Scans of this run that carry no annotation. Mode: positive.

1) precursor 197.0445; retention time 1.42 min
55.0550(1)
67.0550(3)
68.9978(2)
95.0498(4)
105.0339(1)
123.0443(4)
141.0547(1)
151.0390(81)
179.0340(92)
197.0445(100)

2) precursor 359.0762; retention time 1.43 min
73.0474(1)
91.0577(3)
105.0337(1)
121.0284(2)
125.0599(1)
134.0361(2)
139.0387(5)
151.0392(9)
153.0544(5)
155.0855(3)
163.0388(3)
165.0698(3)
177.0549(1)
179.0338(24)
180.0417(34)
181.0496(24)
183.0805(6)
191.0336(1)
193.0499(8)
193.0656(1)
211.0751(8)
215.0700(1)
229.0856(3)
239.0700(6)
242.0573(2)
243.0644(2)
257.0807(12)
267.0652(4)
275.0549(6)
285.0761(15)
295.0605(3)
303.0868(13)
313.0707(28)
331.0811(40)
341.0654(20)
359.0757(100)

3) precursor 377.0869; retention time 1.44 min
65.8809(4)
123.0446(2)
151.0390(48)
179.0339(35)
181.0496(23)
197.0445(100)
313.0726(1)
331.0810(2)
359.0764(14)

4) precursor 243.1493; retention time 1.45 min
91.0547(5)
93.0704(10)
95.0497(3)
103.0546(8)
121.0651(100)
123.0919(28)
132.0809(1)
159.0913(2)
215.0819(3)
243.1495(30)

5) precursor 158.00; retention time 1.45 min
60.9874(1)
78.9977(14)
97.0081(48)
102.0919(1)
106.9924(25)
111.0235(2)
111.9687(1)
116.9865(1)
121.0080(2)
125.0028(100)
139.0182(5)
148.0186(2)
158.0030(2)

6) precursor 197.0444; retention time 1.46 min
55.0551(1)
67.0550(4)
68.9978(2)
95.0497(4)
105.0339(1)
123.0442(4)
151.0390(90)
179.0339(100)
197.0445(100)

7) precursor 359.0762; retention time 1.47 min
91.0578(2)
107.0494(1)
121.0286(3)
134.0359(1)
139.0391(4)
151.0391(8)
153.0547(3)
155.0855(2)
163.0387(4)
165.0699(2)
168.0568(1)
177.0546(1)
179.0340(25)
180.0417(36)
181.0495(20)
183.0804(4)
191.0340(3)
193.0499(7)
211.0753(8)
221.0597(1)
229.0861(3)
239.0700(6)
242.0565(2)
257.0808(12)
267.0645(5)
275.0544(7)
275.0888(2)
285.0755(13)
288.0626(1)
289.0695(1)
295.0599(3)
303.0862(12)
313.0704(24)
331.0812(39)
341.0657(16)
359.0758(100)

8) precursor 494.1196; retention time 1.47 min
81.0452(4)
82.0531(6)
86.0972(1)
95.0608(1)
106.0652(2)
162.0535(1)
186.1026(3)
187.1102(2)
196.0874(2)
200.0822(1)
214.0975(2)
224.0824(2)
242.0929(2)
244.0854(3)
254.0924(4)
270.0873(19)
271.0948(21)
272.1038(3)
314.0771(10)
315.0848(100)
316.0927(6)
410.2260(1)
494.1193(68)

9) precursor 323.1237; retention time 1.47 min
56.0503(1)
70.0659(2)
82.0657(4)
84.0814(18)
100.0760(1)
109.9258(1)
128.0709(1)
144.0814(1)
167.7954(1)
179.0343(1)
194.0450(1)
196.0608(4)
202.0863(12)
217.0973(1)
218.0812(1)
230.0814(28)
245.0919(8)
246.0993(3)
247.1084(5)
291.0976(34)
300.0637(3)
305.1126(7)
305.1447(1)
323.1239(100)

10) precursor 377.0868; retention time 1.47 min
67.0549(2)
151.0390(43)
179.0339(32)
180.0412(1)
181.0496(21)
197.0445(100)
313.0699(2)
331.0814(3)
359.0764(12)
377.0859(1)

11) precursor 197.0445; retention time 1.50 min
67.0551(4)
68.9978(2)
95.0497(4)
105.0341(2)
123.0443(5)
141.0549(1)
151.0390(94)
179.0340(100)
197.0445(95)

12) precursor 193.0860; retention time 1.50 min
67.0550(2)
83.0134(2)
91.0548(3)
95.0862(2)
105.0704(1)
109.1016(2)
119.0858(3)
122.0733(1)
123.0806(3)
137.0601(2)
137.0962(4)
147.0807(4)
150.0676(3)
151.0754(11)
163.0753(3)
165.0911(100)
193.0860(42)

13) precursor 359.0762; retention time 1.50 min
73.0476(2)
79.0551(1)
91.0580(2)
105.0342(1)
121.0285(1)
134.0361(1)
135.0441(1)
139.0391(4)
151.0392(9)
153.0552(4)
155.0857(2)
163.0394(4)
165.0701(2)
179.0340(25)
180.0417(34)
181.0494(21)
183.0811(5)
191.0337(1)
193.0493(7)
211.0753(8)
229.0861(4)
239.0696(5)
242.0569(2)
257.0807(10)
267.0642(5)
275.0547(5)
285.0763(13)
288.0629(1)
295.0602(3)
303.0867(13)
313.0335(1)
313.0704(25)
315.0872(1)
331.0813(35)
341.0654(18)
359.0759(100)

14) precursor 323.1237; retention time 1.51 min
56.0503(4)
82.0659(6)
84.0814(100)
128.0706(10)
130.0863(2)
151.0394(1)
179.0341(4)
194.0448(7)
195.0290(2)
196.0606(14)
202.0869(2)
230.0810(8)
245.0928(2)
247.1082(2)
261.1242(2)
291.0974(8)
300.0630(1)
305.1145(7)
323.1240(32)

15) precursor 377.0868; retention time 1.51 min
65.8838(3)
151.0390(43)
153.0549(1)
179.0339(33)
181.0495(23)
197.0445(100)
331.0800(2)
359.0762(14)

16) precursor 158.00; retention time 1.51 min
60.9874(1)
78.9977(13)
95.0497(1)
97.0081(49)
102.0917(1)
106.9924(27)
111.0236(2)
121.0079(2)
125.0027(100)
139.0182(4)
148.0184(2)
158.0027(2)

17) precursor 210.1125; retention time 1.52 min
67.0549(1)
70.0659(4)
83.0497(1)
95.0496(5)
96.0449(7)
99.0446(6)
110.0604(2)
112.0760(1)
116.9663(3)
123.0808(2)
137.0960(4)
138.0549(5)
139.0389(2)
144.9610(2)
147.0802(1)
153.0544(2)
156.0657(1)
158.9768(4)
165.0911(21)
168.1020(11)
181.0854(2)
192.0289(1)
192.1018(6)
193.0860(62)
210.1125(100)

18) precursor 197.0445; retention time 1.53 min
67.0550(4)
68.9978(2)
83.0610(2)
95.0497(5)
105.0341(2)
123.0443(5)
141.0545(1)
151.0390(92)
179.0339(100)
197.0445(93)

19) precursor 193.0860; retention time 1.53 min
67.0551(2)
83.0133(2)
91.0546(3)
95.0863(2)
105.0703(1)
109.1014(2)
119.0859(3)
122.0729(2)
123.0807(4)
137.0601(2)
137.0964(4)
147.0805(4)
150.0675(3)
151.0754(11)
163.0750(2)
165.0911(100)
193.0859(43)

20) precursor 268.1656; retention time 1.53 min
70.0659(20)
84.0814(21)
98.0604(1)
110.0715(1)
112.0762(2)
125.0711(31)
126.0915(4)
129.1022(1)
136.0619(9)
153.0657(2)
154.0737(5)
156.0767(1)
181.1337(5)
191.1181(2)
208.1444(1)
209.1285(89)
226.1550(35)
250.1544(2)
268.1656(100)

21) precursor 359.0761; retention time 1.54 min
73.0473(1)
86.0969(3)
91.0578(3)
95.0495(1)
121.0283(1)
134.0364(1)
139.0394(5)
151.0389(12)
153.0549(4)
155.0856(3)
163.0386(4)
165.0698(3)
179.0340(26)
180.0417(37)
181.0495(21)
183.0805(6)
191.0336(3)
193.0498(8)
211.0750(10)
221.0587(1)
229.0861(2)
239.0698(5)
242.0569(2)
257.0811(13)
267.0660(6)
275.0548(6)
285.0757(14)
289.0712(1)
295.0610(5)
303.0858(14)
313.0706(24)
315.0854(1)
331.0815(37)
341.0253(1)
341.0657(23)
359.0759(100)

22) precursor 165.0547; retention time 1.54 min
55.0187(1)
65.0394(1)
79.0549(8)
81.0706(9)
91.0547(5)
109.0652(10)
137.0598(100)
165.0547(23)

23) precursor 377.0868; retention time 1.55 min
95.0496(2)
151.0390(43)
179.0339(31)
180.0418(1)
181.0495(23)
197.0444(100)
313.0703(2)
331.0826(3)
359.0762(13)

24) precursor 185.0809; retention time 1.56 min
53.9398(1)
58.9434(1)
67.0185(4)
67.0550(2)
69.0343(50)
69.0705(2)
79.0549(5)
83.0135(45)
83.0499(5)
86.0970(3)
91.0545(1)
93.0705(9)
95.0497(4)
97.0288(3)
97.0653(23)
111.0445(34)
111.0809(40)
114.9566(7)
115.9643(7)
116.9723(23)
117.9800(23)
121.0653(4)
125.0236(81)
125.0600(100)
129.0549(3)
132.9670(8)
133.9746(3)
139.0755(74)
139.9879(3)
141.0547(33)
149.0597(5)
161.9451(3)
161.9696(10)
167.0704(80)
179.9550(1)
185.0809(86)

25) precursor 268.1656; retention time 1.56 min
70.0659(20)
84.0814(20)
110.0717(3)
112.0759(2)
125.0711(28)
126.0916(5)
136.0619(18)
153.0656(2)
154.0739(5)
181.1334(5)
208.0592(1)
209.1285(86)
226.1550(37)
250.1548(2)
268.1655(100)

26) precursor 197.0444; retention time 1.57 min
55.0551(1)
65.8819(2)
67.0550(4)
68.9978(2)
70.0659(2)
72.0815(3)
83.0610(4)
95.0497(4)
98.0604(1)
105.0338(1)
123.0443(4)
139.0393(1)
151.0390(89)
155.0703(2)
169.1335(1)
179.0340(100)
197.0445(95)

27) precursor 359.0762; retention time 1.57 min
73.0473(2)
86.0969(1)
91.0577(3)
105.0339(1)
121.0284(3)
134.0360(2)
139.0388(3)
151.0391(10)
153.0546(5)
155.0854(2)
163.0390(3)
165.0700(4)
179.0338(26)
180.0417(37)
181.0495(23)
183.0804(5)
191.0339(2)
193.0492(8)
211.0756(8)
214.0619(1)
215.0693(1)
229.0859(3)
239.0699(6)
257.0806(10)
267.0645(4)
275.0549(6)
275.0912(2)
285.0755(15)
288.0624(1)
295.0602(3)
303.0863(10)
313.0709(26)
315.0870(1)
331.0812(37)
341.0651(17)
359.0759(100)

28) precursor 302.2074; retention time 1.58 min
69.0707(6)
72.0815(1)
86.0971(100)
189.1236(16)
199.1805(35)
227.1755(30)
302.2078(6)

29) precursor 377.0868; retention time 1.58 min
95.0495(2)
123.0442(2)
151.0390(40)
179.0339(32)
181.0495(22)
197.0445(100)
331.0819(3)
359.0764(14)

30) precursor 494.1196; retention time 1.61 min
69.0453(1)
81.0455(4)
82.0534(4)
93.0452(1)
94.0532(1)
95.0611(2)
106.0655(2)
159.0917(1)
162.0548(1)
169.0761(3)
171.0800(1)
172.0873(1)
186.1025(9)
187.0858(1)
187.1107(1)
190.0499(1)
196.0866(2)
212.0818(2)
214.0974(11)
224.0824(2)
242.0927(6)
252.0776(1)
254.0943(1)
256.0719(2)
270.0874(14)
270.1153(1)
271.0950(15)
272.1039(1)
286.0828(6)
314.0771(48)
315.0849(64)
316.0926(2)
494.1195(100)

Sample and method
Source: Epicoccum nigrum
Mass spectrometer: Q Exactive Plus
Study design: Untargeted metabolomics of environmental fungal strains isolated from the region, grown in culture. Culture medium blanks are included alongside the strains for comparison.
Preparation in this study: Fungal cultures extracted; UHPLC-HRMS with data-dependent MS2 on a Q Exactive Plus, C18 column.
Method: UHPLC-HRMS ddMS2 C18 Q Exactive Plus
Study: environmental fungi dataset 01
MassIVE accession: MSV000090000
